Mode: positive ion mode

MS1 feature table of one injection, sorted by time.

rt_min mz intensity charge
17.13 668.572 1.1e2 -
17.13 403.302 9.7e1 -
17.13 747.563 7.4e1 -
17.13 741.618 7.1e1 -
17.13 790.592 6.8e1 -
17.13 935.749 6.3e1 -
17.13 1033.870 5.0e1 -
17.14 676.633 1.5e2 -
17.14 525.496 1.4e2 -
17.14 466.412 1.3e2 -
17.14 383.326 8.8e1 -
17.14 611.179 7.5e1 -
17.14 768.661 5.7e1 -
17.14 973.812 5.6e1 -
17.14 969.822 5.6e1 -
17.14 1010.854 5.5e1 -
17.14 949.791 5.4e1 -
17.15 640.552 1.7e2 -
17.15 393.313 1.7e2 -
17.15 530.439 1.4e2 -
17.15 425.371 1.3e2 -
17.15 514.419 1.3e2 -
17.15 511.391 1.2e2 -
17.15 366.320 1.0e2 -
17.15 433.345 8.6e1 -
17.15 739.617 7.9e1 -
17.15 472.373 7.1e1 -
17.15 832.240 7.0e1 -
17.15 732.563 6.7e1 -
17.15 834.626 5.8e1 -
17.15 349.289 5.4e1 -
17.15 427.296 5.0e1 -
17.15 389.281 4.7e1 -
17.16 669.564 1.2e2 -
17.16 733.566 7.0e1 -
17.16 420.336 6.7e1 -
17.16 523.389 6.5e1 -
17.16 981.830 5.3e1 -
17.16 1047.889 5.0e1 -
17.17 660.625 1.4e2 -
17.17 699.580 1.2e2 -
17.17 411.351 1.1e2 -
17.17 791.595 5.7e1 -
17.17 354.282 5.6e1 -
17.17 444.347 5.3e1 -
17.17 1043.895 5.1e1 -
17.17 383.332 9.4e1 -
17.17 715.592 9.2e1 -
17.17 688.522 8.3e1 -
17.17 997.829 5.9e1 -
17.17 413.274 5.8e1 -
17.17 923.737 5.8e1 1
17.18 643.534 1.6e2 -
17.18 413.375 5.4e1 -
17.18 456.435 5.2e1 -
17.18 997.849 5.1e1 -
17.19 380.321 1.0e2 -
17.19 411.357 9.9e1 -
17.19 1007.860 6.0e1 -
17.19 1036.890 5.6e1 -
17.20 640.561 1.6e2 -
17.20 629.527 1.5e2 -
17.20 510.479 1.4e2 -
17.20 681.575 1.3e2 -
17.20 711.600 1.1e2 -
17.20 921.731 9.4e1 -
17.20 394.332 8.4e1 -
17.20 925.735 6.4e1 -
17.20 458.356 6.1e1 -
17.20 1011.866 5.6e1 -
17.21 645.548 1.5e2 -
17.21 622.617 1.5e2 -
17.21 683.560 1.3e2 -
17.21 526.521 1.1e2 -
17.21 472.368 6.7e1 -
17.21 772.613 5.8e1 -
17.21 991.844 4.8e1 -
17.21 834.237 4.3e1 -
17.22 649.581 1.6e2 -
17.22 712.614 1.3e2 -
17.22 596.594 1.3e2 -
17.22 471.368 1.2e2 -
17.22 516.426 1.1e2 -
17.22 682.593 1.1e2 -
17.22 738.629 7.7e1 -
17.22 367.304 6.1e1 -
17.22 1081.935 5.6e1 -
17.22 773.617 5.6e1 -
17.22 382.321 4.8e1 -
17.23 574.502 1.7e2 -
17.23 439.388 1.6e2 -
17.23 540.445 1.4e2 -
17.23 673.562 1.3e2 -
17.23 415.302 1.1e2 -
17.23 730.694 7.0e1 -
17.23 937.761 5.5e1 -
17.23 641.539 1.5e2 -
17.23 443.327 1.2e2 -
17.23 512.509 8.6e1 -
17.23 713.606 8.5e1 -
17.23 666.670 8.3e1 -
17.23 367.309 7.6e1 -
17.23 611.189 4.6e1 -
17.24 686.559 1.2e2 -
17.24 1049.905 6.1e1 -
17.25 662.626 1.5e2 -
17.25 658.611 9.0e1 -
17.25 427.387 7.3e1 -
17.25 406.324 6.5e1 -
17.25 999.852 5.7e1 -
17.25 718.716 4.9e1 -
17.26 629.521 1.6e2 -
17.26 405.315 1.5e2 -
17.26 429.314 1.4e2 -
17.26 747.573 8.6e1 -
17.26 1005.846 6.1e1 -
17.27 541.447 1.7e2 -
17.27 659.542 1.6e2 -
17.27 598.507 1.6e2 -
17.27 424.362 1.5e2 -
17.27 379.300 1.3e2 -
17.27 712.605 1.1e2 -
17.27 488.398 1.0e2 -
17.27 1023.857 5.8e1 -
17.27 402.289 5.8e1 -
17.27 1007.836 5.6e1 -
17.27 1075.919 5.0e1 -
17.27 1033.882 4.4e1 -
17.28 423.349 1.5e2 -
17.28 702.540 1.4e2 -
17.28 610.521 1.2e2 -
17.28 474.374 9.1e1 -
17.28 715.580 7.8e1 -
17.28 716.536 6.1e1 -
17.28 913.738 5.1e1 -
17.28 291.250 4.7e1 -
17.28 581.479 1.4e2 -
17.28 701.595 1.4e2 -
17.28 654.562 1.3e2 -
17.28 525.507 1.2e2 -
17.28 540.538 1.1e2 -
17.28 1063.911 6.0e1 -
17.28 948.761 5.2e1 -
17.28 1009.864 5.0e1 -
17.28 413.278 4.2e1 -
17.29 638.601 1.8e2 -
17.29 584.485 1.4e2 -
17.29 452.396 1.4e2 -
17.29 554.545 1.4e2 -
17.29 469.356 8.0e1 -
17.29 409.349 7.5e1 -
17.29 1029.874 5.3e1 -
17.30 273.165 1.1e2 -
17.31 512.417 1.5e2 -
17.31 647.573 1.4e2 -
17.31 671.560 1.3e2 -
17.31 710.600 9.1e1 -
17.31 717.565 7.3e1 -
17.32 645.545 1.7e2 -
17.32 653.549 1.2e2 -
17.32 725.602 8.8e1 -
17.32 418.320 5.2e1 -
17.33 469.426 1.1e2 -
17.33 431.326 8.2e1 -
17.33 568.471 1.4e2 -
17.33 544.452 1.3e2 -
17.33 483.452 1.2e2 -
17.33 685.584 1.1e2 -
17.33 539.426 1.1e2 -
17.33 725.617 8.5e1 -
17.33 736.554 8.3e1 -
17.33 512.511 7.8e1 -
17.33 1011.877 4.1e1 -
17.34 357.260 1.6e2 -
17.34 643.534 1.4e2 -
17.34 703.561 1.3e2 -
17.34 741.606 6.8e1 -
17.35 672.571 1.7e2 -
17.35 662.623 1.4e2 -
17.35 698.602 1.4e2 -
17.35 697.587 1.2e2 -
17.35 747.549 1.1e2 -
17.35 680.484 9.1e1 -
17.35 685.440 7.7e1 -
17.35 757.626 5.7e1 -
17.35 973.807 5.3e1 -
17.35 458.361 5.1e1 -
17.35 995.852 5.1e1 -
17.35 427.305 4.8e1 -
17.36 520.457 1.8e2 -
17.36 575.505 1.7e2 -
17.36 657.551 1.5e2 -
17.36 596.596 1.4e2 -
17.36 744.598 8.6e1 -
17.36 733.563 7.6e1 -
17.36 377.309 5.2e1 -
17.36 720.725 4.4e1 -
17.37 642.550 1.7e2 -
17.37 688.566 1.4e2 -
17.37 417.312 1.2e2 -
17.37 768.667 6.5e1 -
17.38 599.513 1.6e2 -
17.38 456.418 7.1e1 -
17.38 920.732 5.2e1 -
17.39 627.526 1.7e2 -
17.39 471.364 1.2e2 -
17.39 739.611 7.5e1 -
17.39 415.298 1.3e2 -
17.39 691.675 5.9e1 -
17.39 935.742 5.1e1 -
17.40 502.412 1.1e2 -
17.40 381.320 8.1e1 -
17.40 948.727 8.0e1 -
17.40 992.786 6.6e1 -
17.40 769.627 5.8e1 -
17.40 977.810 5.2e1 -
17.40 1035.871 5.2e1 -
17.40 979.826 5.0e1 -
17.40 354.286 4.8e1 -
17.40 965.794 4.4e1 -
17.41 494.438 1.6e2 -
17.41 625.521 1.4e2 -
17.41 669.556 1.2e2 -
17.41 486.387 9.4e1 -
17.41 727.600 8.4e1 -
17.41 720.565 6.4e1 -
17.41 919.742 6.3e1 -
17.41 426.381 6.2e1 -
17.41 761.573 5.5e1 -
17.42 492.429 1.6e2 -
17.42 637.569 1.5e2 -
17.42 904.704 1.3e2 1
17.42 393.318 1.3e2 -
17.42 676.639 1.3e2 -
17.42 673.573 1.3e2 -
17.42 909.661 1.2e2 -
17.42 746.571 1.1e2 1
17.42 420.335 8.0e1 -
17.42 790.605 7.2e1 -
17.42 446.331 7.2e1 -
17.42 729.579 6.3e1 -
17.42 919.729 5.3e1 -
17.43 670.570 1.7e2 -
17.43 695.562 1.4e2 -
17.43 476.401 1.2e2 -
17.43 526.522 1.2e2 -
17.43 397.343 1.0e2 -
17.43 408.348 9.7e1 -
17.43 690.670 8.9e1 -
17.43 760.216 8.8e1 -
17.43 512.508 8.2e1 -
17.43 436.370 8.1e1 -
17.43 766.551 8.1e1 -
17.43 688.667 7.3e1 -
17.43 498.493 6.8e1 -
17.43 472.369 6.1e1 -
17.43 1017.864 5.0e1 -
17.43 413.373 4.9e1 -
17.44 683.562 1.2e2 -
17.44 418.319 5.3e1 -
17.44 860.667 1.5e2 1
17.44 539.431 1.2e2 -
17.44 667.558 1.2e2 -
17.44 273.168 9.8e1 -
17.44 381.315 7.3e1 -
17.44 422.355 6.1e1 -
17.44 991.820 5.4e1 -
17.44 402.290 5.0e1 -
17.45 612.523 1.7e2 -
17.45 496.446 1.7e2 -
17.45 714.599 1.3e2 -
17.45 744.569 6.1e1 -
17.45 939.761 5.1e1 -
17.45 434.355 5.1e1 -
17.46 555.460 1.7e2 -
17.46 530.440 1.5e2 -
17.46 701.580 1.4e2 -
17.46 727.612 8.9e1 -
17.46 408.342 8.1e1 -
17.46 983.839 5.0e1 -
17.47 553.533 1.2e2 -
17.47 502.417 1.1e2 -
17.47 740.623 1.0e2 -
17.47 778.575 8.0e1 -
17.47 774.601 6.7e1 -
17.47 1013.871 4.6e1 -
17.48 758.220 1.8e2 1
17.48 534.481 1.7e2 -
17.48 626.548 1.5e2 -
17.48 471.364 1.1e2 -
17.48 397.337 1.0e2 -
17.48 786.633 7.5e1 -
17.48 702.673 7.5e1 -
17.48 470.442 7.2e1 -
17.48 790.592 6.5e1 -
17.48 772.238 6.1e1 -
17.48 413.368 5.7e1 -
17.49 670.571 1.5e2 -
17.49 488.397 1.1e2 -
17.49 697.590 1.1e2 -
17.49 754.631 8.9e1 -
17.49 735.593 6.8e1 -
17.49 787.631 6.3e1 -
17.49 1043.878 5.4e1 -
17.49 773.241 4.8e1 -
17.50 510.476 1.3e2 -
17.50 712.613 1.3e2 -
17.50 726.616 1.2e2 -
17.50 683.577 1.2e2 -
17.50 514.420 1.1e2 -
17.50 744.583 7.9e1 -
17.50 508.452 1.7e2 -
17.50 647.576 1.7e2 -
17.50 530.446 1.4e2 -
17.50 393.318 1.1e2 -
17.50 741.616 7.2e1 -
17.50 861.686 6.2e1 -
17.50 610.189 5.3e1 -
17.51 655.553 1.5e2 -
17.51 610.524 1.2e2 -
17.51 502.406 1.2e2 -
17.51 497.462 1.0e2 -
17.51 766.539 8.6e1 -
17.51 403.296 6.7e1 -
17.51 734.557 6.5e1 -
17.51 768.660 6.4e1 -
17.52 512.410 1.7e2 -
17.52 391.292 1.0e2 -
17.52 722.589 7.6e1 -
17.52 723.599 7.6e1 -
17.52 760.597 6.0e1 -
17.52 1029.879 5.4e1 -
17.52 547.368 4.8e1 -
17.53 686.589 1.6e2 -
17.53 610.612 1.3e2 -
17.53 469.431 1.3e2 -
17.53 660.615 1.3e2 -
17.53 953.770 5.5e1 -
17.53 955.813 4.5e1 -
17.54 725.604 8.5e1 -
17.54 498.479 8.0e1 -
17.54 381.317 6.8e1 -
17.54 1011.868 5.1e1 -
17.55 551.511 1.7e2 -
17.55 494.439 1.6e2 -
17.55 653.547 1.3e2 -
17.55 668.575 1.2e2 -
17.55 596.601 1.1e2 -
17.55 695.573 9.8e1 -
17.55 790.607 7.2e1 -
17.55 427.390 6.4e1 -
17.55 1003.826 5.0e1 -
17.55 1097.959 4.9e1 -
17.55 354.283 4.6e1 -
17.55 643.543 1.7e2 -
17.55 539.506 1.6e2 -
17.55 393.313 1.2e2 -
17.55 582.582 1.2e2 -
17.55 417.315 1.0e2 -
17.55 704.557 9.3e1 -
17.55 691.560 8.3e1 -
17.56 699.589 1.7e2 -
17.56 474.383 8.8e1 -
17.56 460.368 7.3e1 -
17.56 716.697 5.3e1 -
17.56 949.778 5.1e1 -
17.57 610.520 1.6e2 -
17.57 409.345 1.1e2 -
17.57 335.276 1.1e2 -
17.57 525.404 1.0e2 -
17.57 379.304 8.7e1 -
17.57 821.636 6.0e1 -
17.57 1017.874 5.4e1 -
17.58 558.467 1.6e2 -
17.58 655.539 1.4e2 -
17.58 712.602 1.3e2 -
17.58 664.645 1.3e2 -
17.58 671.566 1.1e2 -
17.58 665.553 1.1e2 -
17.58 663.610 1.1e2 -
17.58 512.506 9.5e1 -
17.58 495.357 4.7e1 -
17.59 496.453 1.7e2 -
17.59 583.487 1.7e2 -
17.59 546.470 1.6e2 -
17.59 429.309 1.3e2 -
17.59 673.567 1.3e2 -
17.59 709.581 9.3e1 -
17.60 668.575 1.2e2 -
17.60 102.090 1.0e2 -
17.60 788.625 6.8e1 -
17.60 993.825 5.1e1 -
17.61 633.555 1.4e2 -
17.61 395.328 9.7e1 -
17.61 533.362 9.5e1 -
17.61 444.340 6.2e1 -
17.61 662.635 1.4e2 -
17.61 488.391 1.1e2 -
17.61 525.509 1.1e2 -
17.61 460.356 8.6e1 -
